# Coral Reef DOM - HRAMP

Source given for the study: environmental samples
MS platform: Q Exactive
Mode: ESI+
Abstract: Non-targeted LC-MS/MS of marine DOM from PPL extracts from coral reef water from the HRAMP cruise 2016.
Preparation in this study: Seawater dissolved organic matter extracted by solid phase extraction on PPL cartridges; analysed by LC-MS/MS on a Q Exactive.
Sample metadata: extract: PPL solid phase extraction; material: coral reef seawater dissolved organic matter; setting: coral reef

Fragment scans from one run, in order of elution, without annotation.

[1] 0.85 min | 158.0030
peak_mz | Abundance
--- | ---
78.9973 | 12
84.9599 | 8
97.0077 | 35
106.9921 | 60
111.9684 | 4
125.0026 | 100
158.0030 | 3

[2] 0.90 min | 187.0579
peak_mz | Abundance
--- | ---
88.0217 | 25
90.9477 | 39
105.9348 | 52
123.9454 | 41
128.9507 | 61
135.9453 | 27
146.9613 | 29
163.9403 | 100
181.9511 | 43
187.0577 | 24

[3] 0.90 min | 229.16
peak_mz | Abundance
--- | ---
118.0490 | 16
142.0861 | 100
176.8762 | 12
200.9184 | 18
211.1089 | 21

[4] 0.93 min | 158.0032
peak_mz | Abundance
--- | ---
78.9973 | 13
97.0077 | 37
106.9920 | 56
125.0026 | 100
158.0031 | 3

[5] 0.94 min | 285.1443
peak_mz | Abundance
--- | ---
97.0282 | 4
197.0922 | 11
224.1151 | 4
225.1229 | 5
239.1032 | 7
239.1390 | 5
252.1106 | 9
267.1342 | 1
270.1205 | 14
285.1440 | 100

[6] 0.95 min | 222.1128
peak_mz | Abundance
--- | ---
91.0542 | 6
99.0441 | 1
119.0493 | 17
132.0648 | 1
135.0439 | 4
163.0384 | 5
163.0747 | 1
178.1230 | 19
204.1019 | 6
222.1124 | 100

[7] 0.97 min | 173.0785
peak_mz | Abundance
--- | ---
99.0033 | 6
105.9349 | 5
122.0192 | 33
123.9455 | 4
128.9508 | 14
132.0038 | 13
146.9615 | 8
149.9406 | 9
150.0142 | 47
173.0786 | 100

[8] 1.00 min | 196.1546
peak_mz | Abundance
--- | ---
79.0505 | 17
89.0598 | 91
90.0633 | 76
112.0203 | 16
113.9641 | 100
131.9505 | 36
134.0889 | 21
149.9620 | 25
172.9545 | 22
178.0864 | 77

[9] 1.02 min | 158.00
peak_mz | Abundance
--- | ---
78.9973 | 12
97.0078 | 36
106.9921 | 54
125.0027 | 100
158.0037 | 2

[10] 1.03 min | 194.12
peak_mz | Abundance
--- | ---
107.0490 | 4
135.0441 | 44
141.9706 | 4
142.9779 | 3
153.0157 | 7
170.9734 | 7
171.0266 | 14
173.0055 | 4
176.1072 | 4
194.1178 | 100

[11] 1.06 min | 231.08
peak_mz | Abundance
--- | ---
111.0448 | 4
164.9507 | 27
166.9459 | 38
182.9611 | 18
184.9566 | 19
189.9623 | 45
192.9455 | 100
207.9724 | 83
210.9560 | 69
215.9635 | 3

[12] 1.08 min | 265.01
peak_mz | Abundance
--- | ---
209.0241 | 2
227.0348 | 53
229.0144 | 9
238.9985 | 19
246.9923 | 9
247.1450 | 4
248.9721 | 7
250.9526 | 5
257.0085 | 2
265.0138 | 100

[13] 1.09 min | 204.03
peak_mz | Abundance
--- | ---
153.0159 | 5
171.0266 | 11
173.0058 | 4
181.0109 | 100
182.9902 | 17
204.0271 | 3

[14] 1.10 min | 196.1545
peak_mz | Abundance
--- | ---
89.0598 | 3
113.9637 | 3
155.0116 | 37
156.9911 | 3
171.0271 | 5
172.9759 | 3
173.0222 | 100
175.0015 | 20
178.0275 | 13
190.9855 | 4

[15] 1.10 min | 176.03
peak_mz | Abundance
--- | ---
78.9973 | 5
97.0076 | 12
106.9921 | 41
120.0807 | 14
125.0026 | 61
153.0160 | 41
154.9958 | 7
158.0031 | 22
171.0266 | 100
173.0058 | 28

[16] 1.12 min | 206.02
peak_mz | Abundance
--- | ---
155.0118 | 6
173.0224 | 9
175.0020 | 2
183.0066 | 100
184.9859 | 22
188.1071 | 3
201.0169 | 2
206.0230 | 11

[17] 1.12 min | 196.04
peak_mz | Abundance
--- | ---
113.9639 | 4
155.0116 | 33
156.9912 | 4
171.0264 | 5
172.9752 | 4
173.0223 | 100
175.0016 | 20
178.0274 | 15
190.9850 | 9
196.0381 | 43

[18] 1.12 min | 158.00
peak_mz | Abundance
--- | ---
78.9973 | 13
97.0078 | 35
106.9921 | 59
111.9683 | 2
125.0027 | 100
148.0181 | 2

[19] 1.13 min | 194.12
peak_mz | Abundance
--- | ---
107.0493 | 4
135.0442 | 43
141.9702 | 2
153.0160 | 18
170.9732 | 5
171.0266 | 41
173.0059 | 11
176.0321 | 4
176.1064 | 3
194.1177 | 100

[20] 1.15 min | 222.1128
peak_mz | Abundance
--- | ---
91.0542 | 8
119.0493 | 22
135.0439 | 5
158.0812 | 5
163.0387 | 10
163.0758 | 4
178.1227 | 19
204.1024 | 6
204.1391 | 4
222.1127 | 100

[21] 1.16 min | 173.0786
peak_mz | Abundance
--- | ---
90.9035 | 6
99.0033 | 12
122.0194 | 68
131.9298 | 8
132.0038 | 29
148.9772 | 5
149.9408 | 12
149.9796 | 5
150.0144 | 100
173.0788 | 81

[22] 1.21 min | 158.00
peak_mz | Abundance
--- | ---
78.9973 | 13
97.0077 | 36
106.9920 | 57
125.0026 | 100
158.0031 | 2

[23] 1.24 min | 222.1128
peak_mz | Abundance
--- | ---
91.0544 | 6
119.0492 | 19
135.0441 | 7
158.0813 | 9
163.0391 | 5
163.0753 | 2
178.1229 | 23
204.1026 | 6
204.1389 | 2
222.1130 | 100

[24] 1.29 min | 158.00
peak_mz | Abundance
--- | ---
78.9973 | 12
97.0077 | 35
106.9921 | 57
125.0026 | 100
158.0033 | 2

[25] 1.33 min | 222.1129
peak_mz | Abundance
--- | ---
91.0542 | 7
119.0494 | 27
135.0438 | 6
163.0387 | 10
163.0750 | 5
178.0870 | 2
178.1227 | 24
190.1069 | 2
204.1026 | 6
222.1127 | 100

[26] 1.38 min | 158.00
peak_mz | Abundance
--- | ---
78.9973 | 13
97.0077 | 34
106.9920 | 55
125.0026 | 100
158.0030 | 3

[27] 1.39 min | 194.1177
peak_mz | Abundance
--- | ---
107.0493 | 3
135.0440 | 44
141.9705 | 2
142.9782 | 2
170.9731 | 3
176.1066 | 3
194.1174 | 100

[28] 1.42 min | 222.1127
peak_mz | Abundance
--- | ---
91.0543 | 9
119.0493 | 21
135.0444 | 9
138.0541 | 1
163.0394 | 14
163.0755 | 2
178.1225 | 25
204.1025 | 6
204.1391 | 5
222.1127 | 100

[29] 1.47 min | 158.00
peak_mz | Abundance
--- | ---
78.9973 | 13
97.0077 | 36
106.9920 | 57
125.0026 | 100
158.0026 | 2

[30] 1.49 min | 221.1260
peak_mz | Abundance
--- | ---
90.9768 | 13
122.0577 | 100
174.9848 | 9
198.0017 | 5
198.0236 | 5

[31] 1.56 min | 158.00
peak_mz | Abundance
--- | ---
78.9973 | 12
97.0077 | 36
106.9920 | 54
125.0026 | 100
158.0032 | 2

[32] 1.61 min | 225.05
peak_mz | Abundance
--- | ---
84.9599 | 72
102.9703 | 9
156.0331 | 4
174.0435 | 5
184.0282 | 46
202.0387 | 100
220.0488 | 7

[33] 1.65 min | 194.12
peak_mz | Abundance
--- | ---
107.0490 | 5
135.0441 | 46
141.9700 | 1
170.9734 | 3
176.1070 | 2
194.1177 | 100

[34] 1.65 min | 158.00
peak_mz | Abundance
--- | ---
78.9973 | 13
97.0077 | 38
106.9920 | 61
125.0026 | 100
158.0033 | 3

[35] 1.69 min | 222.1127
peak_mz | Abundance
--- | ---
91.0545 | 10
119.0494 | 23
135.0438 | 7
163.0394 | 16
163.0753 | 3
178.1225 | 28
195.2022 | 1
204.1017 | 8
204.1382 | 3
222.1128 | 100

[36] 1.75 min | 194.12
peak_mz | Abundance
--- | ---
107.0493 | 3
135.0441 | 45
141.9703 | 1
170.9734 | 3
176.0705 | 1
176.1068 | 3
194.1177 | 100

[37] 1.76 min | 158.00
peak_mz | Abundance
--- | ---
78.9973 | 13
97.0078 | 33
106.9921 | 57
125.0027 | 100
126.0440 | 3
158.0036 | 2

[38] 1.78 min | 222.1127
peak_mz | Abundance
--- | ---
91.0544 | 10
119.0493 | 26
135.0441 | 8
163.0393 | 23
170.0428 | 1
176.1061 | 1
178.1227 | 27
204.1019 | 3
204.1396 | 6
222.1131 | 100

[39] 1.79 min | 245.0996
peak_mz | Abundance
--- | ---
86.8958 | 1
111.0442 | 2
114.0922 | 2
157.0681 | 1
173.1672 | 2
175.1134 | 1
181.0850 | 2
186.0056 | 2
213.0749 | 2
245.0999 | 100

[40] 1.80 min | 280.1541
peak_mz | Abundance
--- | ---
134.0965 | 2
228.9139 | 1
234.0745 | 2
234.1499 | 1
252.0842 | 1
256.9071 | 1
262.1078 | 2
262.1450 | 1
262.1795 | 1
280.1545 | 100

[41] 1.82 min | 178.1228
peak_mz | Abundance
--- | ---
88.0216 | 1
91.0544 | 12
119.0493 | 41
160.1120 | 1
178.1228 | 100

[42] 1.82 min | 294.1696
peak_mz | Abundance
--- | ---
83.0492 | 1
234.1494 | 2
250.1446 | 1
276.0872 | 1
276.1239 | 1
276.1590 | 1
294.1702 | 100

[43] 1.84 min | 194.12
peak_mz | Abundance
--- | ---
107.0492 | 3
135.0441 | 46
141.9707 | 1
170.9731 | 2
176.1070 | 2
194.1177 | 100

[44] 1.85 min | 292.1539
peak_mz | Abundance
--- | ---
156.1554 | 1
204.1784 | 1
274.1092 | 2
274.1440 | 4
275.1376 | 1
292.1548 | 100

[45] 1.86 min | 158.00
peak_mz | Abundance
--- | ---
78.9974 | 11
97.0078 | 33
106.9921 | 56
125.0027 | 100
158.0033 | 2

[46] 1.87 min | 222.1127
peak_mz | Abundance
--- | ---
91.0542 | 7
119.0493 | 24
135.0442 | 9
158.0812 | 2
163.0391 | 18
176.1069 | 2
178.1226 | 23
204.1012 | 10
204.1381 | 2
222.1130 | 100

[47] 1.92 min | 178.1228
peak_mz | Abundance
--- | ---
91.0544 | 12
119.0493 | 41
178.1228 | 100

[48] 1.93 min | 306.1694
peak_mz | Abundance
--- | ---
83.0488 | 1
104.0703 | 1
225.0748 | 1
270.0800 | 1
288.0908 | 1
288.1261 | 2
288.1601 | 1
306.1699 | 100

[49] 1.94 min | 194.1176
peak_mz | Abundance
--- | ---
107.0493 | 3
135.0441 | 47
141.9704 | 1
147.1170 | 1
170.9731 | 1
176.1070 | 2
194.1176 | 100

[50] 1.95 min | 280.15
peak_mz | Abundance
--- | ---
134.0968 | 23
182.1181 | 23
216.1019 | 28
220.0961 | 21
220.1339 | 23
234.1133 | 32
234.1497 | 75
242.9533 | 22
262.1071 | 100
262.1437 | 78

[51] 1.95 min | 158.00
peak_mz | Abundance
--- | ---
78.9973 | 12
97.0078 | 35
106.9921 | 56
125.0027 | 100
158.0031 | 2

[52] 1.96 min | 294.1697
peak_mz | Abundance
--- | ---
133.0661 | 1
144.1513 | 1
234.1494 | 4
276.0880 | 1
276.1230 | 2
276.1620 | 1
294.1705 | 100

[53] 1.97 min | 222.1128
peak_mz | Abundance
--- | ---
91.0542 | 6
119.0493 | 17
135.0440 | 7
158.0822 | 1
163.0391 | 18
176.1077 | 4
178.1229 | 19
204.1019 | 7
204.1388 | 4
222.1129 | 100

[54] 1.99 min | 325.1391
peak_mz | Abundance
--- | ---
140.0705 | 11
168.0656 | 6
237.0883 | 9
279.1341 | 6
289.1174 | 19
307.0930 | 9
307.1284 | 43
307.1636 | 7
308.1135 | 10
325.1384 | 100

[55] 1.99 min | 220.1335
peak_mz | Abundance
--- | ---
86.0601 | 1
174.0907 | 1
174.1276 | 2
202.0862 | 2
202.1227 | 2
220.1334 | 100

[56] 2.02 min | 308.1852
peak_mz | Abundance
--- | ---
91.9267 | 1
134.0959 | 1
136.0752 | 1
212.1442 | 1
216.1023 | 1
290.0667 | 1
290.1081 | 2
290.1434 | 3
291.1333 | 2
308.1855 | 100

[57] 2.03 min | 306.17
peak_mz | Abundance
--- | ---
125.0605 | 1
176.1069 | 1
247.0705 | 1
253.0708 | 1
271.0807 | 1
274.1440 | 1
288.0862 | 1
288.1258 | 2
288.1613 | 1
306.1700 | 100

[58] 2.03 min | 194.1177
peak_mz | Abundance
--- | ---
91.0544 | 1
107.0492 | 4
135.0442 | 46
147.1169 | 3
148.1121 | 1
166.0868 | 2
170.9729 | 1
176.1071 | 3
194.1177 | 100

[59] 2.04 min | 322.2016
peak_mz | Abundance
--- | ---
126.0918 | 25
234.1878 | 23
260.0948 | 24
278.1056 | 26
278.1438 | 38
279.1355 | 32
306.1020 | 100
306.1410 | 39
306.1721 | 28
307.1311 | 36

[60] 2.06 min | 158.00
peak_mz | Abundance
--- | ---
78.9973 | 12
97.0077 | 36
106.9921 | 57
125.0027 | 100
158.0034 | 3
